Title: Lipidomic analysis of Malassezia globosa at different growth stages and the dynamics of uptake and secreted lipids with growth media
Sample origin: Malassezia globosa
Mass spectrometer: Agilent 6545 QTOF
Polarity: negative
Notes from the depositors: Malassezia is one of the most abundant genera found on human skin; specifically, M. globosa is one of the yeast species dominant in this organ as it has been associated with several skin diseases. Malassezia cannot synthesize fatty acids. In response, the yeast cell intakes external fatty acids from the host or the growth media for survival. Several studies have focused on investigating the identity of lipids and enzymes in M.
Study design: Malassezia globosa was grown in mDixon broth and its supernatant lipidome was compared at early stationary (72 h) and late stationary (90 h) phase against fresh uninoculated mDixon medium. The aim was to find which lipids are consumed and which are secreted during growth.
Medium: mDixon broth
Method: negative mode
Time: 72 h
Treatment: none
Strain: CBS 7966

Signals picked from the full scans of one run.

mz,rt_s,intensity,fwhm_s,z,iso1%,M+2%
132.923,386,1.4e3,3,-,-,-
429.269,386,1.2e3,4,-,-,-
223.028,386,2.0e3,4,-,-,-
421.228,386,1.2e3,3,-,-,-
395.264,386,1.1e3,2,-,-,-
165.041,386,9.6e2,4,-,-,-
409.280,386,1.7e3,3,-,-,-
313.080,386,9.2e2,3,-,-,-
293.179,387,2.0e3,4,-,-,-
115.920,387,1.4e3,7,-,-,-
423.294,387,1.3e3,3,1,32,-
265.149,387,1.2e3,4,-,-,-
313.218,387,1.0e3,7,-,-,-
116.025,388,1.3e3,4,-,-,-
218.929,390,1.2e3,4,-,-,-
220.028,390,1.0e3,9,-,-,-
146.012,391,1.8e3,3,-,-,-
132.013,392,1.6e3,5,-,-,-
232.013,393,1.4e3,10,-,-,-
173.027,394,9.3e2,5,-,-,-
174.024,394,1.5e3,10,-,-,-
299.260,394,1.2e3,6,-,-,-
245.028,394,1.2e3,2,-,-,-
186.007,395,1.4e3,5,-,-,-
218.031,395,1.0e3,13,-,-,-
161.004,395,9.2e2,11,-,-,-
247.025,396,1.5e3,5,-,-,-
172.830,396,2.0e3,10,-,-,-
230.015,397,1.1e3,2,-,-,-
233.009,397,1.9e3,5,-,-,-
221.025,397,1.5e3,2,-,-,-
128.001,398,1.1e3,8,-,-,-
438.253,399,1.3e3,3,-,-,-
293.179,400,1.5e3,4,-,-,-
454.247,400,9.4e2,2,-,-,-
483.258,400,1.4e3,3,1,35,-
467.246,400,1.4e3,3,1,33,-
482.260,400,1.2e3,3,-,-,-
417.323,400,1.2e3,3,-,-,-
241.218,402,1.9e3,3,-,-,-
326.189,402,1.1e3,9,-,-,-
219.028,404,1.3e3,7,-,-,-
231.013,404,9.2e2,5,-,-,-
651.129,404,1.3e3,2,-,-,-
677.143,404,1.8e3,3,1,55,49
201.023,404,1.8e3,7,-,-,-
168.836,404,1.8e3,9,-,-,-
223.028,404,1.7e3,2,-,-,-
693.139,404,1.4e3,3,1,71,68
207.010,404,1.1e3,12,-,-,-
561.132,404,1.0e3,3,-,-,-
648.134,404,9.9e2,2,-,-,-
169.833,404,9.5e2,3,-,-,-
562.133,405,1.0e3,2,-,-,-
676.145,405,1.0e3,3,-,-,-
113.003,406,1.3e3,7,-,-,-
112.007,406,1.1e3,4,-,-,-
230.015,406,9.3e2,3,-,-,-
159.022,407,1.2e3,4,-,-,-
232.012,409,1.8e3,12,-,-,-
104.997,410,1.4e3,4,-,-,-
231.011,412,9.9e2,4,-,-,-
805.989,412,9.5e2,3,-,-,-
262.039,412,9.2e2,5,-,-,-
190.019,413,1.5e3,14,-,-,-
983.993,415,1.1e3,6,-,-,-
160.009,415,1.0e3,15,-,-,-
217.035,415,1.0e3,4,-,-,-
220.027,416,1.0e3,6,-,-,-
267.234,416,1.1e3,3,-,-,-
109.041,417,1.2e3,4,-,-,-
159.022,417,9.3e2,11,-,-,-
177.017,418,1.2e3,2,-,-,-
105.017,418,1.7e3,6,-,-,-
462.119,418,1.1e3,3,-,-,-
461.118,419,2.2e3,3,-,-,-
337.206,419,9.3e2,7,-,-,-
129.021,419,2.0e3,2,-,-,-
175.021,421,1.8e3,6,-,-,-
248.025,421,1.8e3,13,-,-,-
219.028,422,1.7e3,9,-,-,-
245.029,422,9.3e2,12,-,-,-
305.249,423,2.2e3,3,1,27,-
116.025,424,1.3e3,7,-,-,-
176.020,425,1.1e3,2,-,-,-
186.007,425,1.6e3,18,-,-,-
161.004,425,9.9e2,3,-,-,-
679.144,426,9.6e2,2,-,-,-
636.135,426,2.3e3,2,1,64,-
634.136,426,1.8e3,3,-,-,-
143.901,426,1.4e3,6,-,-,-
662.148,426,9.8e2,3,-,-,-
231.013,426,9.2e2,3,-,-,-
663.145,427,2.2e3,3,1,46,42
234.026,427,1.3e3,3,-,-,-
565.146,427,9.6e2,4,-,-,-
187.003,428,2.2e3,17,-,-,-
246.026,429,1.5e3,6,-,-,-
115.920,429,1.5e3,3,-,-,-
128.998,430,1.1e3,2,-,-,-
